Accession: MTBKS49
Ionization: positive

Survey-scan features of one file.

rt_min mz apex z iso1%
4.20 433.104 1.4e3 1 27
4.20 623.109 5.5e2 2 58
4.20 1245.233 4.4e2 1 63
4.20 697.083 3.2e2 1 34
4.20 489.028 2.3e2 - -
4.20 648.072 2.2e2 1 48
4.20 651.078 1.5e2 - -
4.20 633.117 1.3e2 1 28
4.20 287.050 1.1e2 - -
4.21 617.140 1.9e2 1 34
4.22 595.153 6.8e3 1 50
4.26 449.104 2.0e2 - -
4.28 186.968 1.1e2 - -
4.28 443.287 1.1e2 - -
4.29 443.295 1.2e2 - -
4.30 741.218 1.7e2 - -
4.37 138.978 1.1e2 - -
4.40 141.957 1.2e2 - -
4.41 383.136 1.1e3 - -
4.41 384.135 4.8e2 1 22
4.41 160.042 2.3e2 - -
4.41 365.109 1.9e2 - -
4.41 206.078 1.8e2 - -
4.41 233.088 1.5e2 - -
4.45 111.017 1.9e2 - -
4.47 160.073 2.8e2 - -
4.47 534.992 1.5e2 - -
4.47 186.968 1.2e2 - -
4.54 674.102 2.0e2 1 35
4.55 433.095 4.6e3 - -
4.55 580.165 4.5e3 1 30
4.55 434.110 1.8e3 1 26
4.55 530.053 8.2e2 1 25
4.55 1213.246 6.4e2 1 59
4.55 676.109 6.3e2 1 36
4.55 1067.189 4.2e2 1 45
4.55 601.150 3.4e2 1 30
4.55 571.080 3.3e2 1 24
4.55 1791.409 3.1e2 1 94
4.55 1179.312 2.9e2 1 60
4.55 681.093 2.7e2 1 37
4.55 717.137 2.5e2 1 38
4.55 921.132 2.4e2 1 46
4.55 287.049 2.3e2 - -
4.55 1064.183 1.7e2 1 91
4.55 1211.245 1.5e2 1 82
4.55 632.076 1.5e2 - -
4.55 918.122 1.4e2 1 75
4.55 1210.231 1.2e2 - -
4.63 138.978 1.2e2 - -
4.72 346.994 4.1e2 1 23
4.74 355.112 1.4e2 1 29
4.83 341.081 2.5e2 - -
4.83 398.019 1.1e2 - -
4.84 207.051 1.8e3 - -
4.84 737.077 1.6e3 1 35
4.84 394.036 6.4e2 - -
4.84 340.072 5.8e2 - -
4.84 208.066 5.8e2 1 17
4.84 1077.156 5.2e2 1 49
4.84 225.072 4.3e2 1 20
4.84 438.026 4.1e2 1 24
4.84 353.011 3.6e2 1 19
4.84 397.006 3.4e2 - -
4.84 735.078 3.0e2 1 43
4.84 363.062 2.7e2 - -
4.84 319.022 2.6e2 - -
4.84 175.036 2.3e2 1 14
4.84 379.037 2.2e2 - -
4.84 395.029 2.1e2 - -
4.84 703.140 1.8e2 1 33
4.84 436.020 1.4e2 - -
4.84 647.125 1.4e2 1 34
4.84 358.109 1.3e2 - -
4.84 207.410 1.2e2 - -
4.84 730.080 1.1e2 1 52
4.84 207.485 1.1e2 - -
4.85 396.031 3.3e2 - -
4.85 231.971 3.2e2 - -
4.85 233.968 1.6e2 1 14
4.90 182.187 3.3e2 1 18
4.91 207.057 1.3e3 - -
4.91 396.999 1.0e3 1 20
4.91 737.078 7.5e2 1 31
4.91 395.002 1.8e2 - -
4.91 436.010 1.7e2 1 29
4.91 435.016 1.5e2 - -
4.91 363.063 1.5e2 - -
4.91 735.077 1.2e2 1 43
4.91 379.032 1.1e2 - -
4.93 574.025 9.6e2 1 26
4.93 572.029 1.4e2 - -
4.93 578.021 1.3e2 - -
4.93 571.021 1.3e2 - -
4.94 350.108 1.2e3 1 21
4.94 160.040 3.4e2 - -
4.94 351.113 2.6e2 - -
4.94 180.030 2.3e2 1 7
4.94 234.965 1.1e2 - -
4.94 448.951 1.1e2 - -
4.95 114.032 9.2e2 1 14
4.95 279.955 5.4e2 1 13
4.95 205.988 4.7e2 2 22
4.95 206.987 3.1e2 2 21
4.95 179.036 2.3e2 - -
4.95 456.982 2.1e2 - -
4.95 161.951 1.9e2 - -
4.95 119.052 1.9e2 - -
4.95 200.016 1.6e2 - -
4.95 446.954 1.3e2 - -
4.95 235.965 1.3e2 - -
4.95 277.957 1.2e2 - -
4.95 322.951 1.2e2 - -
4.96 138.982 1.1e2 - -
5.01 184.984 1.3e2 - -
5.08 184.982 1.3e2 - -
5.27 158.960 1.5e2 - -
5.31 140.951 1.1e2 - -
5.33 184.984 1.6e2 - -
5.42 117.959 1.8e2 - -
5.53 130.063 1.1e2 - -
5.64 202.124 1.5e2 - -
5.82 192.047 3.7e2 1 9
5.93 635.265 1.4e2 - -
5.97 337.102 1.3e2 - -
5.98 355.112 2.2e2 - -
5.98 325.102 2.0e2 1 22
6.19 115.963 3.6e2 - -
6.24 342.260 2.1e2 1 22
7.09 163.036 3.1e2 1 14
7.48 220.166 1.7e2 - -
7.53 220.078 2.3e2 1 16
7.74 140.951 1.1e2 - -
8.19 477.220 1.9e3 1 36
8.19 480.221 2.4e2 - -
8.30 234.093 4.9e2 - -
8.99 288.289 1.2e2 - -
9.05 177.052 1.3e2 - -
9.25 288.285 1.5e2 - -
9.49 316.281 1.3e2 1 26
9.89 318.297 1.2e2 1 22
10.01 337.231 3.2e2 - -
10.02 209.187 2.1e2 1 16
10.02 191.177 1.9e2 1 17
10.04 253.213 2.7e2 - -
10.04 353.206 1.4e2 1 19
10.04 135.116 1.4e2 - -
10.04 346.292 1.1e2 - -
10.15 381.257 2.1e2 1 25
10.46 518.319 1.2e2 1 36
10.56 518.324 1.1e2 - -
11.17 478.289 1.4e2 - -
11.18 147.933 1.1e2 - -
11.22 520.335 2.7e2 - -
11.32 100.011 1.3e2 - -
11.69 140.990 1.1e2 - -
11.76 397.379 1.7e2 - -
11.76 138.978 1.4e2 - -
11.91 496.335 2.4e2 - -
12.17 100.506 5.1e2 - -
12.42 335.254 2.3e2 1 28
12.45 447.246 1.2e2 1 29
12.46 503.167 1.2e2 - -
12.52 503.169 1.1e2 - -
12.54 140.989 1.1e2 - -
12.57 149.022 2.1e2 1 13
13.02 111.017 4.7e2 - -
13.02 112.015 2.0e2 - -
13.10 182.961 1.1e2 - -
13.20 353.264 3.2e2 1 28
13.37 112.014 2.0e2 - -
13.61 243.882 1.3e2 - -
13.67 280.260 1.1e2 - -
14.07 279.227 3.0e2 - -
14.17 616.407 3.2e2 - -
14.17 617.414 3.0e2 1 39
14.17 600.411 2.6e2 1 43
14.17 355.280 2.3e2 1 28
14.17 634.413 1.6e2 - -
14.17 263.233 1.6e2 - -
14.17 383.251 1.4e2 1 30
14.18 615.400 2.4e2 - -
14.20 633.411 3.4e2 - -
14.20 599.404 3.0e2 - -
14.32 778.534 2.3e2 - -
14.43 449.263 1.2e2 - -
14.44 779.537 1.2e2 - -
14.55 256.260 2.1e2 - -
14.55 505.181 1.2e2 - -
14.58 449.260 1.7e2 - -
14.59 337.269 4.0e2 - -
14.59 617.414 2.1e2 1 45
14.59 600.412 1.5e2 - -
14.60 615.400 1.1e2 - -
14.62 599.404 1.5e2 - -
14.62 616.405 1.1e2 - -
14.63 256.261 2.0e2 - -
14.63 338.274 1.1e2 1 19
14.63 601.417 1.1e2 - -
14.64 431.250 1.8e2 - -
14.66 262.947 7.3e2 - -
14.66 263.184 1.5e2 - -
14.66 263.956 1.2e2 - -
14.67 263.078 6.3e2 - -
14.67 264.075 5.5e2 - -
14.67 264.193 1.9e2 - -
14.68 292.226 2.5e2 1 26
14.69 264.260 5.3e2 - -
14.70 262.717 1.3e3 - -
14.70 263.412 4.6e2 - -
14.71 264.862 1.1e2 - -
14.71 263.734 8.2e2 1 27
14.72 221.172 5.6e2 - -
14.72 263.624 5.4e2 - -
14.72 264.408 3.0e2 - -
14.72 278.246 1.9e2 - -
14.72 262.840 1.9e2 - -
14.73 310.236 1.8e2 - -
14.74 263.247 2.1e3 - -
14.74 262.629 1.5e3 - -
14.74 261.241 5.9e2 - -
14.74 277.239 4.0e2 - -
14.74 264.537 1.5e2 - -
14.75 220.162 1.1e3 - -
14.76 222.181 2.7e2 1 19
14.81 270.281 1.1e2 - -
14.82 282.270 1.5e3 - -
14.82 283.278 4.4e2 - -
14.95 609.269 1.4e2 1 42
15.02 620.254 3.2e3 - -
15.02 653.256 5.5e2 1 51
15.02 669.251 4.4e2 1 55
15.02 637.261 3.9e2 1 47
15.02 621.858 3.4e2 - -
15.02 671.265 2.8e2 1 42
15.02 655.269 2.6e2 - -
15.02 677.188 2.3e2 1 56
15.02 623.043 2.3e2 - -
15.02 636.255 2.1e2 - -
15.02 622.003 2.1e2 - -
15.02 624.057 2.1e2 2 76
15.02 676.191 1.3e2 - -
15.02 651.240 1.2e2 - -
15.03 621.240 1.2e4 - -
15.03 1241.527 1.4e3 1 70
15.03 687.261 2.6e2 1 42
15.03 1264.512 1.5e2 1 46
15.03 622.267 8.0e3 1 32
15.03 622.854 3.5e2 - -
15.03 1240.522 1.7e2 - -
15.03 689.273 1.2e2 1 48
15.03 652.248 1.1e2 - -
15.04 635.247 1.8e2 - -
15.05 1263.514 1.7e2 - -
15.05 703.255 1.6e2 - -
15.05 685.247 1.5e2 - -
15.05 660.229 1.2e2 1 51
15.07 643.249 9.3e2 1 42
15.07 313.269 3.8e2 1 27
15.08 659.224 2.8e2 - -
15.09 331.280 1.1e2 - -
15.14 636.420 1.1e2 1 41
15.17 774.509 1.3e2 - -
15.20 115.964 1.2e2 - -
15.22 774.517 1.7e2 - -
15.22 669.284 1.7e2 1 51
15.22 449.262 1.5e2 - -
15.23 589.238 8.4e2 1 46
15.25 768.556 1.7e2 1 54
15.25 338.273 1.1e2 - -
15.25 589.475 1.5e2 1 49
15.26 276.265 1.6e2 - -
15.26 591.246 1.3e2 - -
15.27 789.483 1.1e2 - -
15.29 593.268 2.4e3 1 38
15.29 592.261 6.3e2 - -
15.29 471.243 3.0e2 - -
15.29 431.250 1.6e2 - -
15.29 778.532 1.2e2 1 57
15.30 773.513 3.0e2 - -
15.33 786.486 2.1e2 1 47
15.37 431.251 1.6e2 - -
15.39 785.473 1.3e2 - -
15.40 487.217 1.1e2 1 29
15.45 271.270 3.2e2 1 21
15.46 228.193 1.4e2 - -
15.47 778.531 1.1e2 - -
15.57 633.408 1.3e2 1 47
15.57 317.208 1.3e2 - -
15.58 617.422 2.8e2 1 41
15.58 600.412 1.2e2 - -
15.61 794.571 6.6e2 1 54
15.61 773.494 2.2e2 1 56
15.63 799.527 1.2e3 1 49
15.63 733.446 1.3e2 - -
15.64 815.503 3.5e2 1 55
15.64 782.563 2.1e2 1 54
15.64 727.427 1.2e2 - -
15.64 615.492 7.5e2 1 46
15.65 383.324 1.7e2 - -
15.67 731.432 1.3e2 1 50
15.69 669.287 2.1e2 1 38
15.74 637.261 1.2e2 1 41
15.77 293.242 4.0e2 1 23
15.80 785.475 1.1e2 - -
15.86 738.539 1.7e2 1 52
15.86 554.509 1.4e2 1 45
15.87 716.560 2.9e2 1 51
15.87 747.493 1.1e2 1 48
15.93 284.288 8.9e2 1 26
15.94 285.292 2.2e2 - -
15.96 617.418 1.9e2 - -
15.96 317.204 1.1e2 - -
15.97 181.120 1.5e2 1 13
15.97 317.207 1.2e2 - -
15.97 937.579 7.7e2 1 55
15.97 623.280 2.3e2 - -
15.97 953.555 2.0e2 1 60
15.97 600.415 1.2e2 - -
15.99 591.493 3.8e2 1 47
15.99 622.273 1.1e2 - -
16.00 660.421 1.3e2 - -
16.01 310.304 8.0e2 1 28
16.01 932.626 5.2e2 1 59
16.02 939.586 1.6e2 - -
16.09 383.359 1.1e2 - -
16.14 336.321 2.2e2 - -
16.19 780.548 1.5e2 - -
16.22 433.324 1.7e2 1 31
16.23 413.370 1.4e2 - -
16.24 367.330 4.6e2 1 31
16.24 738.541 1.4e2 1 52
16.25 716.560 2.8e2 - -
16.25 554.508 1.4e2 1 39
16.28 629.272 4.0e2 1 37
16.28 1212.563 1.1e2 - -
16.30 645.249 2.4e2 - -
16.30 701.278 2.1e2 - -
16.30 705.272 1.9e2 1 39
16.30 687.265 1.6e2 1 56
16.30 1235.551 1.6e2 1 86
16.30 695.278 1.5e2 - -
16.30 595.251 1.4e2 1 45
16.30 712.295 1.2e2 - -
16.30 607.232 1.3e4 - -
16.30 607.862 8.9e3 - -
16.30 608.853 8.4e3 1 15
16.30 609.289 8.2e3 1 30
16.30 610.054 6.2e3 2 72
16.30 609.017 4.7e3 - -
16.30 609.550 4.5e3 - -
16.30 606.273 4.4e3 - -
16.30 655.272 1.7e3 1 44
16.30 611.252 1.3e3 1 24
16.30 623.283 1.0e3 1 36
16.30 610.752 1.0e3 - -
16.30 673.282 6.1e2 1 42
16.30 621.270 5.3e2 - -
16.30 689.277 4.1e2 1 38
16.30 611.743 3.8e2 1 34
16.30 605.271 3.7e2 - -
16.30 608.538 2.1e2 - -
16.30 612.042 2.1e2 - -
16.30 694.281 2.1e2 - -
16.30 696.290 1.1e2 1 66
16.31 607.999 8.3e3 - -
16.31 1213.563 3.4e3 1 76
16.31 639.276 2.3e3 1 44
16.31 651.277 1.6e3 1 38
16.31 622.276 6.1e2 - -
16.31 638.271 4.7e2 - -
16.31 637.265 3.2e2 - -
16.31 667.271 2.0e2 1 63
16.31 654.271 1.8e2 - -
16.31 1229.561 1.6e2 1 79
16.31 683.272 1.4e2 - -
16.31 678.285 1.3e2 - -
16.31 1257.561 1.2e2 1 73
16.32 607.013 4.6e2 - -
16.32 671.268 4.1e2 1 54
16.32 667.279 2.0e2 1 64
16.32 646.273 1.4e2 - -
16.33 685.282 1.5e2 - -
16.37 585.445 9.3e2 1 43
16.37 926.576 7.3e2 1 52
16.37 931.532 4.7e2 1 56
16.37 716.562 3.0e2 1 47
16.37 554.510 1.7e2 1 39
16.38 947.510 1.6e2 1 57
16.38 900.523 1.4e2 1 53
16.58 345.240 3.7e2 1 23
16.65 377.211 1.5e2 1 30
16.66 391.275 1.6e3 1 33
16.66 149.021 2.6e2 - -
16.66 279.155 1.5e2 1 17
16.69 371.308 7.4e2 1 26
16.73 101.067 6.0e2 - -
16.94 738.476 2.8e2 1 46
16.94 698.443 2.1e2 - -
16.95 764.523 2.2e3 1 50
